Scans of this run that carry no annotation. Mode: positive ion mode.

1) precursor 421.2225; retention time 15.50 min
107.1429 64
135.0017 69
146.9869 39
163.1653 64
165.0577 54
203.1772 53
221.0527 100
267.0927 54
271.2496 59
302.9621 54
321.1396 54
322.1369 54
335.1582 59
373.2280 60
378.9715 57
388.9318 51
403.0390 84
403.3507 54
406.0253 53
413.9807 57

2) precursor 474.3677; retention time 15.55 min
72.0755 16
103.0318 13
144.1045 29
164.1532 16
170.8737 15
201.0352 17
212.2526 14
213.9232 13
215.1535 17
232.2070 16
236.1473 100
237.1520 26
239.2320 14
251.1174 14
251.1805 13
275.0456 14
287.7318 13
315.1520 22
323.0377 16
331.2308 15
375.2956 16
389.0220 15
394.3199 14
404.7986 17
407.2976 15
414.1346 15
415.0910 14
417.9099 20
422.3526 13
425.4958 14
436.9732 17
439.3530 14
449.2445 13
456.3614 37
457.3670 34
471.2960 19

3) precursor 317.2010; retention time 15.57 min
137.0583 10
145.0903 11
149.8736 10
230.9164 14
234.8925 11
234.9321 10
247.1743 11
252.9433 14
257.0847 15
269.1357 11
270.9772 10
271.1640 13
273.8812 14
274.0558 10
277.0955 11
279.1568 12
292.1440 12
315.1567 100
315.2256 17
315.3354 11

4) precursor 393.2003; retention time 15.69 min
75.1023 93
147.1159 77
155.1456 86
156.1115 93
158.9643 86
186.0548 91
201.1307 89
206.8873 66
221.2239 77
227.9498 71
235.1455 71
235.8175 63
239.1730 91
268.1811 100
269.1911 66
318.9611 66
342.0101 68
343.0152 66
348.8678 71
350.2670 73
354.2603 68
370.7627 77
375.3079 50
376.3133 52
390.2920 59
391.1518 64
391.2322 59

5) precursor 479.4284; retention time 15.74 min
125.1094 24
159.0777 10
199.2276 12
213.1119 13
215.1942 14
227.1561 20
265.1123 10
271.2038 10
315.7779 10
317.2828 10
321.3256 30
326.3049 12
368.2118 10
370.1775 9
383.8498 11
408.8940 11
416.4832 9
417.7312 10
420.7183 10
421.3628 56
422.3553 22
423.3733 10
424.3701 11
430.7797 10
435.0991 10
450.1395 11
460.8865 9
461.4264 100
462.2377 12
462.3618 12
462.4369 25
463.4214 16
463.4492 10
476.2495 11
476.2930 12
477.2038 10

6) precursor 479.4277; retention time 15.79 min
114.0750 18
125.1148 27
126.1134 18
132.9883 21
142.9458 20
179.8770 18
197.0174 20
223.2779 21
225.1389 56
226.1511 20
238.1315 18
272.9440 22
312.1387 20
315.6897 21
321.3257 42
322.3481 20
327.1723 20
341.3096 27
379.1773 18
408.0899 18
418.0570 20
418.4233 19
421.3589 77
422.3680 36
423.3706 34
423.4091 19
424.3746 19
441.3106 32
461.4266 100
462.4389 62
464.7877 19
471.9639 21
473.5348 21
474.0590 19
477.3005 20
477.4306 24

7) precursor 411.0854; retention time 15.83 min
121.1034 42
149.1276 48
161.0945 55
163.1535 76
173.0999 58
191.1812 52
205.1904 42
211.2097 46
218.8061 45
243.1976 42
243.9182 43
251.1832 44
281.8969 44
289.2154 55
297.0803 45
298.2341 49
312.2468 44
317.0411 53
317.1794 54
324.8390 45
349.1022 55
350.8523 51
353.3134 42
355.0326 42
355.2239 46
361.2853 45
367.9819 46
381.1670 49
383.9036 47
386.1180 42
393.3110 49
395.2051 58
406.9195 57
409.1790 47
409.3078 44
409.3864 100

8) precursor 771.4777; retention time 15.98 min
53.9912 50
133.1098 49
145.8154 41
163.0762 44
184.0703 69
185.0737 48
211.1001 44
218.9153 39
226.9485 40
236.1512 38
257.2191 41
301.1370 66
302.1519 38
336.2521 45
352.8916 40
360.0460 46
363.2557 40
429.2770 42
493.2730 77
494.2870 100
495.3618 49
496.2704 42
499.9618 43
508.4666 42
519.2884 50
520.2911 76
520.3431 50
521.8198 37
569.0590 43
571.7685 44
581.0290 38
609.4338 45
626.5280 48
678.2492 39
726.8770 48
743.2271 40

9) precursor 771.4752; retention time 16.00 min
158.9584 12
184.9032 16
208.0030 14
213.1032 14
226.9477 23
236.1299 17
243.0802 16
289.0231 14
294.9270 15
309.2428 13
311.2564 14
330.2681 13
338.9549 21
351.2445 13
362.9298 14
431.0689 14
464.2664 12
484.3408 20
493.2755 100
494.2731 14
494.3102 13
499.3170 14
501.0174 13
507.6819 13
519.2936 21
520.2888 25
531.7328 15
569.1021 13
670.4041 13
677.4258 13
725.1239 14
731.2736 13
731.4243 13
758.5859 13
760.6924 13
768.4905 13

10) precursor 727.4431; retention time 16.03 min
164.9678 25
199.1069 28
202.0186 22
204.1800 18
209.1212 22
226.9539 20
228.9673 20
241.2251 20
252.2290 22
263.0876 18
265.9492 19
275.8849 19
285.2371 18
301.1436 100
313.1415 23
319.1789 20
330.1525 22
375.3156 25
412.1970 20
414.2928 21
418.9729 22
445.2713 22
449.2955 19
461.2627 18
526.8701 18
567.8400 24
594.1426 19
622.9618 18
625.3834 28
633.6580 20
641.3443 23
646.0328 24
656.3482 21
685.4448 30
697.3961 19
723.5464 26

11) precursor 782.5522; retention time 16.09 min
108.1442 9
114.9138 10
125.1537 9
169.9458 8
184.0747 100
185.0752 17
226.9485 6
270.0212 9
298.9322 8
368.0048 8
378.9514 9
381.1203 8
382.2635 9
409.3843 8
477.2523 7
507.3644 7
508.3941 7
520.3152 6
580.7787 8
599.5095 5
600.4777 6
640.5237 8
695.5143 7
762.6077 7
779.2937 6
780.5428 12
782.5636 32

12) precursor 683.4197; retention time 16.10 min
115.0909 75
151.0723 63
173.0710 78
178.0924 67
183.7894 63
210.9841 71
213.1085 81
228.1422 78
233.1143 68
243.1293 100
283.2083 67
295.1037 63
357.1772 63
389.0959 76
419.8930 76
517.2234 70
546.8965 79
583.3043 70
595.0875 63
597.3078 73
604.5635 67
607.3856 70
613.3772 73
614.3857 70
625.4862 67
629.5496 65
630.9987 63
631.7689 71
634.2426 63
666.4827 70
666.9490 73
667.5145 78
679.3643 73
679.9234 76
680.9981 78
681.8553 67

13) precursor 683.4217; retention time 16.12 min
111.0384 72
120.0807 84
129.9915 95
145.0066 71
158.9721 100
171.0636 78
177.0927 66
184.0785 88
234.1947 66
238.9457 81
262.1841 76
266.9625 93
315.1801 67
335.1617 79
400.2347 62
401.2108 66
435.2149 67
476.3664 66
484.5638 67
516.3328 67
525.2352 76
534.9545 79
542.3315 72
543.3517 72
546.7856 62
551.7675 66
560.4646 64
568.8452 69
606.3912 84
630.0001 71
647.6569 76
678.3839 66
679.9399 66
680.4857 71
681.2994 72
681.4282 74

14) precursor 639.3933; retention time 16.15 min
155.0614 43
214.2054 40
215.0889 44
227.1636 45
244.1204 44
278.1667 39
287.1431 59
296.9054 40
303.7659 51
310.0631 54
314.1983 44
316.1700 39
337.1245 44
337.2598 39
357.2225 50
370.2227 43
375.1871 44
400.9991 39
436.4361 58
450.1513 42
452.4303 50
469.3287 44
513.2677 100
541.3765 53
550.2158 40
552.7959 39
553.2886 84
554.2979 81
582.0074 40
613.9372 39
634.8897 39
635.9734 47
636.3806 50
637.4313 43
637.4755 98
637.8611 46

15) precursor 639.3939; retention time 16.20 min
142.9408 82
189.0151 67
226.9506 84
250.7925 75
307.7826 100
325.1839 75
337.1468 76
341.2119 76
346.2599 89
357.1363 71
367.3641 78
375.2145 67
393.1745 85
406.2297 82
463.6591 98
474.4916 64
513.2846 82
514.2635 67
517.7675 69
553.2645 73
582.7045 76
622.8418 80
636.3857 64
636.4560 76
637.2245 69
637.4752 98
637.5561 65

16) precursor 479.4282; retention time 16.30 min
97.0501 11
100.0673 14
125.1003 15
195.8870 12
197.1230 14
218.1059 13
225.1408 18
226.1408 17
227.1677 11
235.1395 12
240.0851 17
250.8646 11
288.6977 15
308.0860 10
321.3268 20
353.2160 11
378.3123 11
422.3764 12
422.4091 11
423.3776 14
424.6783 11
439.3096 12
441.2934 13
450.7763 10
457.7885 11
461.1375 14
461.4288 100
462.4242 29
463.4260 28
464.4254 11
466.4612 10
468.7509 11
477.1740 10
477.2740 14
477.3451 11
477.4262 17

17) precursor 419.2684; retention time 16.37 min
127.0351 60
127.1447 52
130.1006 66
141.0957 51
171.0612 49
195.1139 61
218.9215 54
219.9977 48
226.1899 62
231.9889 44
234.8167 56
251.0860 47
257.0119 57
293.1272 100
319.2252 54
320.8524 52
333.1537 54
333.1901 47
349.8324 48
357.2684 56
362.9830 44
388.2769 47
400.0680 52
404.3229 53

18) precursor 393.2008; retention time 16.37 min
109.1029 76
124.0521 71
132.0511 70
143.0862 60
199.1125 100
221.2245 64
234.8594 60
236.1484 67
239.0014 68
276.9338 68
291.6787 75
309.2476 57
317.1872 81
334.2372 60
376.3107 59
383.7408 75
391.3026 59

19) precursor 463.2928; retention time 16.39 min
55.0715 48
94.9520 48
126.1312 52
153.0804 57
154.0719 52
155.0692 51
156.0735 58
157.0408 63
160.1161 52
173.0714 47
179.0975 47
188.0724 52
205.1395 52
216.0888 49
238.1221 53
252.8710 51
253.1559 52
259.1669 51
312.0259 55
322.6873 62
323.2596 63
337.1552 84
339.0428 52
377.2455 49
378.1893 81
392.9578 57
393.2058 69
399.0612 53
409.2443 62
414.7912 60
418.5044 52
424.2283 48
435.2817 50
436.1999 74
439.8531 48
461.2959 100

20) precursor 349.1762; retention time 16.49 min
109.0982 98
221.1141 75
223.1698 68
265.0497 57
269.9456 60
282.9768 62
307.0941 67
307.2721 100
308.0156 86
311.1288 83
325.9155 59
333.8684 56
347.0860 60
347.3671 78

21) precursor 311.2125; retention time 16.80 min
82.9251 10
115.8673 8
119.0338 12
131.8930 8
149.0228 13
151.1996 9
154.9648 8
164.9751 9
173.1732 8
174.0599 9
182.9755 10
183.9919 10
187.1288 7
213.9753 7
219.0623 12
225.0533 9
231.9489 10
244.8392 12
257.1709 8
259.1280 14
266.8842 8
267.1476 8
269.2827 10
273.0550 13
277.2115 10
282.1209 9
293.2403 8
307.2447 8
308.7816 10
309.1342 26
309.2032 100

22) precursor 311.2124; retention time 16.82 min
71.9081 10
85.8633 16
109.9586 14
141.0385 10
148.9830 11
151.0331 11
167.1448 14
174.9337 12
181.0528 16
200.0060 18
213.0797 14
215.0479 10
218.8678 10
221.1558 12
222.1603 15
224.0183 16
225.1219 11
230.9828 11
248.0699 14
249.0238 12
257.0463 11
259.8299 14
260.1252 12
262.1678 16
265.2153 12
281.8934 16
295.1895 12
309.0613 12
309.1248 24
309.2016 100
309.2713 14

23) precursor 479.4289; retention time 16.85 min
97.0994 15
101.0415 15
107.0894 15
125.1038 36
126.1110 15
181.1149 14
187.9359 15
190.9025 15
191.1942 16
203.0354 15
225.1448 43
240.8943 18
311.1686 16
311.2739 15
312.2614 14
321.3217 15
397.7144 15
397.8375 16
401.0556 14
421.3651 46
422.3651 42
423.3742 48
424.3922 15
425.3992 18
431.1763 17
440.8345 17
455.1064 18
459.3367 18
460.0066 15
461.4268 100
462.4348 36
463.4222 22
471.3496 17
477.2539 15
477.3216 49
477.5186 23

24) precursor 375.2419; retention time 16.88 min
66.9878 33
83.0595 39
123.1183 33
157.1082 49
168.0883 26
171.1184 29
180.0931 32
182.0240 43
183.1105 26
195.1221 36
199.1377 31
201.1877 28
219.9621 31
225.1662 23
237.1636 36
248.8485 40
251.1768 71
252.1871 100
253.1957 21
254.2052 33
255.2057 31
263.1423 28
272.1682 26
274.0595 37
293.2272 25
294.2301 28
298.1590 28
301.0637 29
305.1563 20
307.2404 28
309.2099 59
310.2038 28
334.1606 26
347.8322 32
356.6552 37

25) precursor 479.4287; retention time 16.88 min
103.0601 11
125.1044 15
126.1155 13
130.0256 13
142.9504 12
166.0534 11
185.0467 13
197.1318 12
202.1288 11
203.0978 11
209.1066 13
225.1418 12
226.1527 14
278.2236 13
299.2807 11
309.1810 11
321.3264 20
322.3275 14
359.2158 10
386.2477 11
415.3425 13
421.3575 26
423.3696 11
436.2663 12
441.2826 11
458.8675 11
460.9932 13
461.4234 100
462.4289 63
463.4270 20
464.9202 12
477.2359 13
477.3304 22
477.4142 16

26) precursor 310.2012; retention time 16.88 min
45.0237 90
83.9744 63
126.9080 73
140.0007 70
149.0222 75
151.0359 67
165.0577 85
166.0508 77
167.8665 77
200.0121 100
221.1469 58
239.0289 80
266.0756 70
271.0530 72
285.8814 67
292.2295 70
308.1561 60
308.2263 77

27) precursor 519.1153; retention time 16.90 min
65.0263 6
115.9401 5
162.1445 5
165.0516 9
172.9585 5
173.0199 57
174.0242 11
175.0272 5
175.0825 5
187.0365 100
188.0383 14
191.0314 9
205.0489 13
205.0779 5
206.0465 4
217.1076 4
259.2528 4
337.0702 27
338.0683 7
339.0750 5
355.0771 20
356.0721 6
373.0882 7
421.0684 4
448.0885 5
500.1568 4
517.3716 10
517.4154 5

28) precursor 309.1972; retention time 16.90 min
45.0637 52
97.1090 58
101.9536 69
113.0587 56
124.0429 40
149.0231 75
151.0318 55
165.0210 40
165.0531 48
167.0934 48
172.8590 42
174.1042 48
179.9992 38
180.9779 42
194.0115 43
212.9661 44
216.8760 43
219.9941 46
221.1473 39
227.0162 42
250.8583 41
263.1708 37
268.0396 52
280.8885 53
281.2222 44
288.7180 44
305.1518 48
307.1646 100

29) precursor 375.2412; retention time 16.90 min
66.9437 25
107.0850 24
118.0369 27
125.1270 37
146.1061 29
155.0863 40
156.9706 24
169.0943 33
177.1586 29
183.1141 29
185.1288 25
188.1648 30
211.1575 38
218.8679 52
219.0947 29
237.1661 27
251.1812 46
252.1894 62
253.1920 32
293.2342 24
305.1549 31
309.2032 100
311.2038 33
321.2117 28
325.2875 29
336.7335 32
346.9523 31
357.2336 25
359.2226 25
373.1234 28

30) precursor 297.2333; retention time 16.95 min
110.0985 38
113.9535 33
123.0495 49
125.0068 32
128.1210 34
133.1026 41
152.1064 39
153.9752 35
157.9371 43
165.0559 100
169.1579 54
184.2160 54
190.0999 48
195.1021 40
198.9884 32
202.9867 39
221.2209 47
223.9379 42
226.9516 53
226.9931 39
228.9846 45
235.0875 33
238.1276 36
238.9822 50
240.9724 28
248.9735 37
258.2411 44
263.2063 55
282.0104 32

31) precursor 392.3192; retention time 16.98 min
132.0781 65
152.0719 72
154.9473 64
157.0653 57
157.0977 64
161.1322 84
172.1071 67
173.1259 64
174.1225 61
186.1307 55
197.1284 70
214.1527 58
215.1821 58
217.1133 59
224.1582 94
226.1562 58
236.1537 55
239.1760 100
250.1714 68
252.1699 67
267.1992 49
275.1802 75
282.1172 59
291.2258 54
297.9417 54
324.3546 59
334.2142 65
347.2784 51
347.7236 74
349.1614 52
390.2389 57

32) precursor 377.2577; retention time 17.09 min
84.8777 63
93.0684 46
119.0859 59
123.1169 88
125.1284 49
133.1050 60
144.1617 79
149.1265 63
151.1532 56
157.0581 53
158.1049 44
159.1133 84
164.0281 63
173.1340 81
185.1304 51
192.9206 58
193.0367 56
197.1315 49
200.1508 52
201.1676 43
213.1665 56
223.1019 58
240.1932 57
252.1958 60
280.8087 57
293.1484 81
293.2222 57
294.2365 52
295.2548 70
297.2451 46
298.9771 46
309.2667 89
337.2160 48
368.8837 56
375.2561 46
375.2897 100

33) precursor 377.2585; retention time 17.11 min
68.9752 42
109.1050 38
111.1162 38
120.0896 38
123.1189 54
125.1336 100
132.0855 41
133.0296 39
173.0768 42
175.1542 41
183.1242 46
184.1194 38
185.1322 39
185.9984 38
195.1176 42
199.1478 60
215.1917 39
221.2010 38
227.9115 45
251.1783 57
252.1928 82
254.1928 38
258.1077 46
269.2279 42
291.6993 42
292.0495 42
293.2266 66
297.2680 51
298.2419 39
311.2003 44
336.1651 42
355.9757 40
360.2166 38
369.1638 52
374.2558 40

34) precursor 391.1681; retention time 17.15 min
135.1158 42
148.8061 59
149.0247 74
153.9385 62
170.1130 59
193.1172 49
221.1670 100
228.0409 50
235.1431 55
237.0269 49
250.1780 41
252.1878 65
252.8773 49
267.2359 55
276.1989 63
280.2624 54
285.2188 58
290.2255 50
321.0554 50
321.2445 57
340.7490 65
345.3163 55
367.1889 50
374.3093 73
375.3112 91
376.3182 53
383.9706 49
388.2296 50

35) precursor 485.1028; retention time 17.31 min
129.9843 46
161.1347 43
175.1429 48
178.1559 52
191.1880 45
217.1954 49
269.2300 39
271.8883 53
287.8221 48
347.1484 66
353.8780 52
357.3555 74
371.6826 38
387.2093 36
395.2837 38
417.8477 38
441.2847 100
441.3640 49
442.3178 42
447.2921 45
468.1601 56
473.7016 36
482.2590 51
482.2914 44
482.8160 44
483.2879 55
483.3655 79

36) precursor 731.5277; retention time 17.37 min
105.0291 6
144.0993 6
156.1686 6
220.9337 6
236.1536 7
243.9241 6
245.1972 6
253.2374 6
257.2503 6
276.2807 7
350.9189 6
353.9904 6
374.2888 7
376.1587 6
377.2631 100
378.2711 21
379.9134 6
380.2306 6
403.1936 6
419.1792 6
439.1798 6
441.3055 13
456.2520 6
456.3640 7
457.0559 7
474.3809 11
492.8034 6
515.3054 8
546.2864 7
552.9027 6
595.1451 6
661.3950 8
664.4372 6
672.4492 7
686.4394 6
727.4279 6

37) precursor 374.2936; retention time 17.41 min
113.1373 76
129.0533 100
159.1128 61
166.9806 66
175.0198 91
183.1213 73
228.0435 64
245.7780 83
259.2022 76
281.0327 71
304.9689 64
305.1544 76
313.2083 68
326.3229 83
346.2454 69
357.0614 63
371.1779 51

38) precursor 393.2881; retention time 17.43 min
113.1287 34
125.1294 34
127.0492 29
149.0238 100
158.9672 39
167.0485 49
197.9877 32
209.0059 32
224.0158 29
226.1089 33
261.1250 29
261.1476 34
273.2594 31
281.1760 56
289.2395 29
293.7863 34
305.1590 29
315.0178 37
317.2827 34
323.1951 30
327.1970 30
329.2500 32
346.2082 30
355.2282 39
362.1793 30
362.6756 34
363.6542 34
365.2691 29
369.0905 29
375.2995 39
391.1645 63
391.3277 52

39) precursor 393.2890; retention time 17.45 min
58.0499 29
99.0050 31
113.1265 26
149.0246 100
151.0284 29
167.0377 47
168.0313 24
181.0423 30
182.0748 27
184.0892 26
185.8378 26
195.2080 26
197.8671 22
199.0897 24
204.8314 26
220.8896 22
228.1153 22
234.1427 27
251.0035 23
254.9829 23
262.1646 24
264.9272 27
269.2011 23
281.1713 29
292.0963 32
299.1939 31
309.0021 23
325.0257 23
325.7366 31
338.1669 22
347.7946 23
362.4175 25
375.3053 63
378.8431 22
381.7113 24
391.2216 45

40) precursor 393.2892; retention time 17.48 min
122.8374 32
125.1255 26
145.0948 27
145.8870 30
148.9585 26
149.0230 100
149.0489 32
149.0751 26
150.0298 32
157.1000 28
160.1079 29
165.0028 29
167.0341 26
168.0334 35
180.0870 33
195.1129 27
222.2192 28
249.7557 28
252.1678 27
267.1626 28
279.1561 31
287.0626 27
293.1306 29
293.7511 32
313.7355 27
314.2822 27
323.3477 26
350.7955 30
351.1982 31
356.7440 27
363.3985 26
374.3308 34
375.2984 69
376.3083 66
390.2620 30
391.1844 40

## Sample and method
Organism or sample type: Peltigera hymenina (lichen)
MS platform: maXis
Run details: method: UHPLC C18, Maxis Q-TOF, positive ESI; extract: 50:50 acetonitrile/water; material: lichen surface scrape
Dataset: Peltigera sp Lichen Average Surface Scrape
Accession: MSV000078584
